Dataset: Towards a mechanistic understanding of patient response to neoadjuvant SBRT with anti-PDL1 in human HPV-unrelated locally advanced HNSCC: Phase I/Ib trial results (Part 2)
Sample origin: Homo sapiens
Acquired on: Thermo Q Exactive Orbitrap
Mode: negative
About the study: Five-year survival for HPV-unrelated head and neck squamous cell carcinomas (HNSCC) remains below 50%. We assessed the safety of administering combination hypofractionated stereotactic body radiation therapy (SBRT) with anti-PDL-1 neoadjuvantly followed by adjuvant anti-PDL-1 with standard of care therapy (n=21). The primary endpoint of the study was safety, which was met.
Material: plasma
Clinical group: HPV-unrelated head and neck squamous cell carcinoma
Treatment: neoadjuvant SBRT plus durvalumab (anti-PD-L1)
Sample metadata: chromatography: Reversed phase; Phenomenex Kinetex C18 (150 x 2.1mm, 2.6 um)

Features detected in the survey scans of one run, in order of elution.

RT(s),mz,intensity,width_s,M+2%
104,243.123,8.2e4,3,-
104,118.040,7.9e4,14,-
104,163.061,7.8e4,3,-
104,261.134,7.5e4,1,-
104,171.138,6.9e4,23,-
104,185.081,6.7e4,4,-
104,150.066,6.7e4,5,-
104,137.034,6.5e4,14,-
104,100.932,6.2e4,2,-
104,245.139,6.2e4,2,-
104,138.066,6.0e4,6,-
104,100.039,5.7e4,23,-
104,140.045,5.6e4,21,-
104,87.018,5.5e4,38,-
104,341.019,5.4e4,3,-
104,193.910,5.3e4,39,-
104,175.097,5.2e4,1,-
104,227.092,4.9e4,3,-
104,98.034,4.3e4,21,-
104,164.045,4.3e4,14,-
104,241.108,4.1e4,3,-
104,139.050,4.1e4,13,-
104,152.045,3.8e4,48,-
104,118.925,3.8e4,22,-
104,175.062,3.6e4,3,-
104,65.997,3.6e4,55,-
104,149.046,3.6e4,2,-
104,112.039,3.5e4,14,-
104,135.055,3.3e4,3,-
104,287.150,3.3e4,6,-
104,217.108,3.3e4,3,-
104,421.114,3.1e4,1,-
104,119.024,3.0e4,54,-
104,156.066,3.0e4,4,-
104,170.081,3.0e4,2,-
104,81.044,2.9e4,3,-
104,166.061,2.9e4,5,-
104,104.024,2.9e4,16,-
104,92.973,2.9e4,14,-
104,125.096,2.9e4,3,-
